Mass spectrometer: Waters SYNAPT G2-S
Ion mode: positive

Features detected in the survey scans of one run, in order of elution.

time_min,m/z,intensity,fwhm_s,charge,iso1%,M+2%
3.23,135.117,1.2e3,5,-,-,-
3.23,425.178,6.0e2,6,-,-,-
3.23,220.133,5.5e2,5,-,-,-
3.23,348.146,4.9e2,11,-,-,-
3.23,281.154,4.4e2,9,-,-,-
3.23,279.156,4.0e2,14,-,-,-
3.23,527.048,3.8e2,20,-,-,-
3.26,287.055,4.1e3,5,-,-,-
3.26,309.178,2.3e3,5,-,-,-
3.26,287.197,1.5e3,5,-,-,-
3.26,291.120,1.1e3,8,-,-,-
3.26,311.183,1.1e3,5,-,-,-
3.26,279.120,8.7e2,9,-,-,-
3.26,1132.118,5.5e2,5,3,178,-
3.26,1133.787,4.6e2,6,-,-,-
3.26,175.077,3.6e2,6,-,-,-
3.28,275.125,2.5e3,5,-,-,-
3.28,235.133,2.1e3,7,1,16,-
3.28,217.123,1.7e3,5,-,-,-
3.28,267.157,1.1e3,7,-,-,-
3.28,1132.772,9.2e2,6,3,116,-
3.28,189.127,8.6e2,7,-,-,-
3.28,207.138,8.2e2,6,-,-,-
3.28,376.224,4.9e2,20,-,-,-
3.28,447.095,4.7e2,10,-,-,-
3.28,423.162,4.3e2,8,-,-,-
3.29,266.139,1.9e3,3,-,-,-
3.29,412.142,1.6e3,6,-,-,-
3.29,331.081,1.6e3,7,-,-,-
3.29,149.096,1.1e3,8,-,-,-
3.29,207.023,6.9e2,4,-,-,-
3.29,306.131,6.3e2,5,-,-,-
3.29,396.111,6.1e2,4,-,-,-
3.29,123.080,3.7e2,12,-,-,-
3.31,256.154,6.9e3,4,1,11,-
3.31,181.122,2.6e3,4,-,-,-
3.31,239.125,2.6e3,5,-,-,-
3.31,477.102,2.1e3,4,-,-,-
3.31,610.213,1.1e3,3,-,-,-
3.31,248.050,9.2e2,4,-,-,-
